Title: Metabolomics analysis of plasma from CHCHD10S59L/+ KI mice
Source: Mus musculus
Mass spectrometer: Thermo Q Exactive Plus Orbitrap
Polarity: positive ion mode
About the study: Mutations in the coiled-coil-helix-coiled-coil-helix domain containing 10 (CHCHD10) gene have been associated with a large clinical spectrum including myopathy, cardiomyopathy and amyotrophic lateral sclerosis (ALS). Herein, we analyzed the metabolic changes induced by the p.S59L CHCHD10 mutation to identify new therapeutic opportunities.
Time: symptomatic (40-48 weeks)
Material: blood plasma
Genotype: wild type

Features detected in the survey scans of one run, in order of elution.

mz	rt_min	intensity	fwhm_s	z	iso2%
300.254	1.27	8.8e5	2	-	-
139.988	1.27	8.6e5	7	-	-
422.219	1.27	8.4e5	3	-	-
150.136	1.27	7.3e5	2	-	-
267.160	1.27	5.8e5	6	-	-
512.417	1.27	1.1e6	3	-	-
342.265	1.27	9.7e5	5	-	-
405.192	1.27	8.8e5	6	-	-
354.312	1.27	8.3e5	3	-	-
605.490	1.27	7.7e5	4	-	-
340.286	1.27	7.6e5	4	-	-
252.079	1.27	7.4e5	3	-	-
249.106	1.27	6.6e5	2	-	-
146.060	1.27	1.6e6	4	-	-
591.511	1.27	1.5e6	2	1	-
408.369	1.27	1.2e6	2	-	-
294.128	1.27	1.2e6	3	-	-
613.493	1.27	1.1e6	2	-	-
217.196	1.27	1.0e6	3	-	-
271.228	1.27	9.3e5	3	-	-
375.156	1.27	6.3e5	3	-	-
141.128	1.28	1.6e6	4	-	-
389.197	1.28	1.3e6	6	-	-
72.045	1.28	9.8e5	1	-	-
244.215	1.28	8.0e5	3	-	-
308.280	1.28	6.5e5	2	-	-
291.254	1.28	1.4e6	3	-	-
607.506	1.28	1.3e6	4	-	-
300.290	1.28	1.2e6	4	-	-
158.154	1.28	9.5e5	4	-	-
306.243	1.28	8.4e5	3	-	-
207.058	1.28	8.2e5	3	-	-
257.191	1.28	7.7e5	4	-	-
326.270	1.28	6.1e5	5	-	-
348.151	1.28	5.7e5	2	-	-
308.259	1.28	5.5e5	3	-	-
249.149	1.28	5.2e5	6	-	-
256.228	1.29	1.8e6	2	-	-
235.206	1.29	1.2e6	3	-	-
319.228	1.29	6.2e5	3	-	-
219.175	1.29	6.0e5	3	-	-
621.486	1.29	5.5e5	3	-	-
517.321	1.29	5.0e5	3	-	-
219.139	1.29	4.1e5	3	-	-
378.162	1.29	9.6e5	3	-	-
327.302	1.29	8.5e5	2	-	-
437.412	1.29	8.4e5	2	-	-
362.167	1.29	8.3e5	2	-	-
386.255	1.29	7.1e5	3	-	-
207.175	1.29	6.7e5	2	-	-
95.050	1.29	5.9e5	8	-	-
308.243	1.29	5.9e5	2	-	-
172.170	1.29	4.5e5	2	-	-
255.114	1.29	4.4e5	2	-	-
81.034	1.29	4.2e5	8	-	-
272.259	1.30	1.6e6	5	-	-
354.301	1.30	9.2e5	2	-	-
354.265	1.30	7.8e5	4	-	-
324.254	1.30	6.9e5	6	-	-
236.201	1.30	5.7e5	4	-	-
410.255	1.30	5.5e5	1	-	-
366.286	1.30	5.0e5	2	-	-
225.222	1.30	5.0e5	2	-	-
280.140	1.30	4.9e5	1	-	-
316.139	1.30	3.3e5	1	-	-
214.156	1.30	1.7e6	4	-	-
237.185	1.30	1.6e6	3	-	-
268.191	1.30	9.3e5	2	-	-
307.239	1.30	8.8e5	3	-	-
338.100	1.30	7.0e5	3	-	-
269.231	1.30	5.5e5	1	-	-
222.186	1.30	5.5e5	3	-	-
176.152	1.30	5.0e5	2	-	-
268.264	1.31	1.7e6	3	1	-
433.380	1.31	1.5e6	3	1	-
258.207	1.31	1.0e6	2	-	-
324.135	1.31	1.0e6	2	-	-
274.217	1.31	9.5e5	5	-	-
146.981	1.31	6.9e5	3	-	-
158.045	1.31	6.9e5	2	-	-
272.223	1.31	6.2e5	2	-	-
340.249	1.31	6.1e5	4	-	-
252.233	1.31	5.8e5	3	-	-
325.202	1.31	4.9e5	2	-	-
124.087	1.31	4.2e5	6	-	-
127.076	1.31	3.7e5	4	-	-
144.983	1.31	1.6e6	3	-	-
251.139	1.31	1.4e6	2	-	-
237.124	1.31	8.8e5	3	-	-
225.186	1.31	5.4e5	2	-	-
253.144	1.31	5.2e5	3	-	-
189.128	1.31	4.7e5	3	-	-
366.265	1.31	4.6e5	3	-	-
111.045	1.31	4.5e5	3	-	-
205.159	1.31	4.5e5	2	-	-
235.133	1.31	4.3e5	4	-	-
197.129	1.31	4.1e5	2	-	-
274.181	1.31	3.9e5	2	-	-
171.117	1.31	3.7e5	2	-	-
425.411	1.31	1.8e6	2	1	-
223.170	1.31	1.2e6	2	-	-
285.124	1.31	1.1e6	3	-	-
207.123	1.31	1.1e6	3	-	-
511.412	1.31	9.3e5	2	-	-
224.092	1.31	8.6e5	2	-	-
247.206	1.31	8.5e5	5	-	-
480.279	1.31	8.2e5	3	-	-
329.187	1.31	5.8e5	1	-	-
403.176	1.31	5.2e5	4	-	-
284.186	1.31	4.8e5	3	-	-
348.226	1.31	4.7e5	2	-	-
183.102	1.31	4.4e5	4	-	-
355.212	1.31	4.3e5	2	-	-
273.186	1.31	3.8e5	3	-	-
197.154	1.32	9.4e5	3	-	-
185.118	1.32	8.0e5	5	-	-
217.155	1.32	7.3e5	2	-	-
373.307	1.32	5.8e5	3	-	-
466.411	1.32	4.6e5	2	-	-
231.211	1.32	4.1e5	3	-	-
416.229	1.32	4.1e5	2	-	-
242.176	1.32	1.8e6	3	-	-
452.396	1.32	1.7e6	3	1	-
284.223	1.32	1.6e6	3	-	-
359.328	1.32	1.3e6	3	-	-
342.229	1.32	1.1e6	4	-	-
421.354	1.32	1.0e6	3	-	-
421.380	1.32	9.6e5	3	-	-
623.502	1.32	8.7e5	3	-	-
169.086	1.32	7.6e5	6	-	-
390.222	1.32	6.9e5	1	-	-
278.095	1.32	6.0e5	2	-	-
343.166	1.32	5.9e5	2	-	-
256.092	1.32	5.8e5	3	-	-
540.236	1.32	5.7e5	3	-	-
353.281	1.32	5.1e5	2	-	-
241.195	1.32	5.1e5	2	-	-
137.060	1.32	4.7e5	4	-	-
159.970	1.32	3.8e5	3	-	-
286.202	1.32	3.8e5	2	-	-
270.171	1.32	3.7e5	4	-	-
101.060	1.32	3.3e5	3	-	-
315.135	1.33	1.7e6	3	-	-
142.159	1.33	1.6e6	3	-	-
336.252	1.33	1.6e6	4	-	-
266.212	1.33	1.2e6	3	-	-
249.222	1.33	8.6e5	5	-	-
238.181	1.33	7.1e5	3	-	-
227.139	1.33	6.6e5	2	-	-
99.081	1.33	6.3e5	13	-	-
194.154	1.33	5.6e5	3	-	-
290.176	1.33	5.1e5	1	-	-
309.218	1.33	4.4e5	2	-	-
205.123	1.33	4.3e5	3	-	-
249.186	1.33	3.9e5	3	-	-
147.085	1.33	3.5e5	6	-	-
192.069	1.33	3.5e5	3	-	-
149.060	1.33	3.2e5	2	-	-
208.170	1.33	1.0e6	2	-	-
498.290	1.33	8.3e5	3	-	-
423.396	1.33	7.5e5	2	-	-
282.207	1.33	5.7e5	4	-	-
243.088	1.33	5.0e5	2	-	-
407.174	1.33	4.5e5	3	-	-
264.160	1.33	4.1e5	2	-	-
371.291	1.33	3.4e5	2	-	-
182.986	1.34	1.8e6	5	-	-
159.117	1.34	1.5e6	6	-	-
451.392	1.34	6.5e5	3	-	-
407.338	1.34	6.3e5	2	-	-
223.989	1.34	6.2e5	6	-	-
185.165	1.34	6.1e5	5	-	-
197.118	1.34	5.3e5	3	-	-
267.196	1.34	3.9e5	2	-	-
288.197	1.34	3.9e5	2	-	-
233.075	1.34	3.7e5	2	-	-
160.076	1.34	3.5e5	2	-	-
177.128	1.34	1.7e6	7	-	-
251.086	1.34	1.6e6	3	-	-
230.176	1.34	1.0e6	3	-	-
224.165	1.34	8.5e5	3	-	-
222.150	1.34	7.7e5	2	-	-
201.149	1.34	7.6e5	2	-	-
254.176	1.34	7.1e5	4	-	-
193.086	1.34	6.0e5	4	-	-
336.173	1.34	5.9e5	2	-	-
221.118	1.34	5.8e5	7	-	-
265.065	1.34	5.7e5	2	-	-
298.166	1.34	5.5e5	4	-	-
552.485	1.34	5.2e5	1	-	-
348.216	1.34	5.1e5	4	-	-
700.575	1.34	5.0e5	2	-	-
201.160	1.34	4.6e5	2	-	-
304.192	1.34	4.5e5	2	-	-
85.066	1.35	1.7e6	4	-	-
357.174	1.35	1.3e6	2	-	-
231.106	1.35	1.3e6	3	-	-
268.074	1.35	1.3e6	2	-	-
305.187	1.35	1.2e6	3	-	-
201.106	1.35	1.1e6	2	-	-
499.376	1.35	9.3e5	3	-	-
166.087	1.35	9.2e5	8	-	-
350.232	1.35	6.7e5	7	-	-
252.160	1.35	4.8e5	4	-	-
266.175	1.35	4.0e5	3	-	-
281.187	1.35	3.8e5	3	-	-
263.129	1.35	3.8e5	4	-	-
130.123	1.35	3.6e5	1	-	-
133.065	1.35	3.6e5	3	-	-
298.202	1.35	3.3e5	2	-	-
264.197	1.35	3.3e5	2	-	-
286.166	1.35	3.2e5	1	-	-
381.222	1.35	2.7e5	1	-	-
256.191	1.35	1.2e6	2	-	-
301.119	1.35	1.2e6	4	-	-
453.407	1.35	7.1e5	2	-	-
240.160	1.35	6.9e5	3	-	-
223.133	1.35	6.8e5	3	-	-
184.986	1.35	6.6e5	7	-	-
251.201	1.35	5.5e5	2	-	-
251.176	1.35	5.3e5	2	-	-
166.123	1.35	5.1e5	5	-	-
192.139	1.35	4.9e5	3	-	-
270.071	1.35	4.7e5	1	-	-
280.155	1.35	4.3e5	3	-	-
288.254	1.35	4.3e5	2	-	-
150.136	1.35	4.2e5	3	-	-
493.401	1.35	2.8e5	1	-	-
214.144	1.35	1.6e6	4	-	-
187.133	1.35	1.3e6	2	-	-
211.133	1.35	9.2e5	5	-	-
229.144	1.35	9.1e5	2	-	-
179.107	1.35	8.6e5	7	-	-
463.354	1.35	6.8e5	5	-	-
238.144	1.35	6.2e5	4	-	-
297.091	1.35	5.9e5	2	-	-
294.207	1.35	5.7e5	2	-	-
461.373	1.35	5.3e5	1	-	-
173.097	1.35	5.2e5	5	-	-
309.182	1.35	5.0e5	3	-	-
524.453	1.35	4.6e5	2	-	-
507.331	1.35	4.4e5	1	-	-
136.076	1.35	4.4e5	2	-	-
280.192	1.35	4.1e5	3	-	-
258.171	1.36	1.5e6	2	-	-
437.375	1.36	1.4e6	2	-	-
180.139	1.36	1.3e6	2	-	-
203.128	1.36	1.1e6	2	-	-
164.144	1.36	1.0e6	2	-	-
176.107	1.36	6.8e5	2	-	-
483.381	1.36	6.7e5	5	-	-
242.139	1.36	5.0e5	1	-	-
126.092	1.36	3.8e5	2	-	-
220.131	1.36	9.3e5	2	-	-
353.317	1.36	7.1e5	2	-	-
271.202	1.36	6.5e5	1	-	-
321.218	1.36	5.5e5	5	-	-
85.029	1.36	4.0e5	1	-	-
141.984	1.36	3.7e5	2	-	-
496.422	1.37	1.5e6	2	1	-
217.192	1.37	1.2e6	1	-	-
224.186	1.37	1.1e6	2	-	-
467.386	1.37	9.9e5	4	-	-
169.134	1.37	8.0e5	2	-	-
89.060	1.37	4.4e5	2	-	-
465.369	1.37	1.4e6	2	-	-
425.375	1.37	1.2e6	2	-	-
151.097	1.37	1.1e6	2	-	-
409.344	1.37	1.0e6	2	-	-
216.196	1.38	1.4e6	2	-	-
394.224	1.38	7.9e5	3	-	-
782.576	1.38	7.2e5	3	2	-
106.066	1.38	7.0e5	3	-	-
340.213	1.38	5.9e5	7	-	-
59.037	1.38	5.2e5	3	-	-
65.039	1.38	9.5e5	3	-	-
161.096	1.38	9.4e5	10	-	-
547.405	1.38	8.8e5	2	-	-
689.006	1.38	8.7e5	2	-	-
330.247	1.38	8.2e5	2	-	-
533.316	1.38	7.6e5	2	-	-
227.128	1.38	7.6e5	5	-	-
132.081	1.38	7.3e5	4	-	-
409.190	1.38	6.8e5	3	-	-
451.354	1.38	6.8e5	2	-	-
185.129	1.38	6.4e5	1	-	-
113.060	1.38	6.0e5	8	-	-
731.541	1.38	5.8e5	2	-	-
178.123	1.38	4.1e5	2	-	-
570.459	1.39	1.6e6	2	1	-
540.448	1.39	1.4e6	2	-	-
481.365	1.39	1.3e6	3	1	-
753.555	1.39	1.3e6	2	2	-
80.050	1.39	1.1e6	3	-	-
696.014	1.39	9.8e5	3	-	-
761.551	1.39	9.3e5	2	-	-
361.140	1.39	8.3e5	2	-	-
212.129	1.39	8.0e5	13	-	-
628.501	1.39	7.6e5	2	-	-
212.092	1.39	6.8e5	2	-	-
819.593	1.39	6.6e5	2	2	-
87.045	1.39	6.4e5	1	-	-
279.171	1.39	5.9e5	3	-	-
435.359	1.39	5.9e5	2	-	-
244.119	1.39	5.5e5	1	-	-
717.525	1.39	1.8e6	3	1	-
453.370	1.39	1.6e6	2	1	-
673.499	1.39	1.5e6	1	-	-
171.115	1.39	1.2e6	3	-	-
614.485	1.39	1.2e6	2	-	-
659.484	1.39	1.2e6	2	-	-
600.469	1.39	1.1e6	2	-	-
666.491	1.39	1.1e6	3	2	-
644.475	1.39	1.1e6	2	-	-
189.113	1.39	1.0e6	3	-	-
383.291	1.39	1.0e6	2	-	-
397.307	1.39	9.6e5	2	-	-
379.297	1.39	8.4e5	2	-	-
586.434	1.39	8.1e5	2	-	-
649.144	1.39	8.1e5	2	-	-
426.322	1.39	7.0e5	2	-	-
442.338	1.39	6.8e5	1	-	-
500.380	1.39	6.8e5	4	-	-
322.239	1.39	6.3e5	2	-	-
579.428	1.39	6.2e5	2	-	-
639.473	1.39	6.1e5	1	-	-
226.085	1.39	5.4e5	2	-	-
674.002	1.39	4.3e5	3	-	-
115.055	1.39	1.7e6	2	-	-
263.201	1.39	1.7e6	3	-	-
724.534	1.39	1.7e6	2	2	-
375.262	1.39	1.6e6	2	-	-
775.570	1.39	1.6e6	2	2	-
768.560	1.39	1.3e6	3	2	-
516.300	1.39	1.3e6	2	-	-
584.475	1.39	1.2e6	2	-	-
283.239	1.39	1.1e6	2	-	-
429.169	1.39	1.1e6	3	-	-
322.250	1.39	1.1e6	2	-	-
681.496	1.39	1.0e6	2	2	-
595.774	1.39	9.8e5	1	3	-
324.265	1.39	9.2e5	2	-	-
337.249	1.39	9.2e5	2	-	-
283.075	1.39	8.4e5	4	-	-
395.291	1.39	8.4e5	2	-	-
256.155	1.39	7.9e5	3	-	-
285.254	1.39	7.8e5	2	-	-
557.079	1.39	7.7e5	2	3	-
601.440	1.39	7.6e5	1	-	-
147.056	1.39	7.2e5	2	-	-
652.475	1.39	6.9e5	3	-	-
428.162	1.39	5.7e5	2	-	-
102.092	1.39	5.6e5	9	-	-
571.755	1.39	5.3e5	2	3	-
268.155	1.39	4.1e5	2	-	-
255.175	1.40	1.7e6	3	1	-
797.581	1.40	1.5e6	2	2	-
546.311	1.40	1.4e6	2	1	-
688.505	1.40	1.4e6	2	-	-
295.239	1.40	1.2e6	4	-	-
307.239	1.40	1.2e6	3	-	-
634.454	1.40	1.2e6	2	-	-
361.248	1.40	1.1e6	2	-	-
630.464	1.40	1.0e6	3	2	-
356.255	1.40	9.6e5	2	-	-
264.233	1.40	9.5e5	3	-	-
608.449	1.40	9.4e5	3	2	-
113.097	1.40	9.4e5	3	-	-
739.539	1.40	9.4e5	3	2	-
403.295	1.40	9.4e5	2	-	-
804.589	1.40	9.1e5	2	2	-
542.404	1.40	8.8e5	1	3	-
225.050	1.40	8.7e5	3	-	-
140.107	1.40	8.6e5	2	-	-
827.103	1.40	8.2e5	2	-	-
157.134	1.40	8.1e5	2	-	-
790.575	1.40	7.5e5	3	-	-
615.121	1.40	7.4e5	1	3	-
732.532	1.40	7.2e5	2	-	-
710.517	1.40	6.5e5	3	2	-
335.270	1.40	6.3e5	2	-	-
192.139	1.40	6.3e5	3	-	-
287.046	1.40	6.2e5	2	-	-
270.244	1.40	6.1e5	4	-	-
379.260	1.40	5.4e5	4	-	-
746.547	1.40	1.6e6	2	2	-
637.470	1.40	1.1e6	2	2	-
610.449	1.40	1.1e6	3	3	-
695.513	1.40	1.0e6	3	-	-
247.206	1.40	1.0e6	2	-	-
581.099	1.40	1.0e6	2	-	-
205.042	1.40	1.0e6	3	-	-
702.520	1.40	9.7e5	3	-	-
245.191	1.40	9.6e5	2	-	-
718.028	1.40	8.9e5	3	2	-
387.263	1.40	7.8e5	2	-	-
431.170	1.40	6.7e5	4	-	-
467.349	1.40	6.7e5	2	-	-
678.481	1.40	6.3e5	2	-	-
568.291	1.40	6.2e5	3	-	-
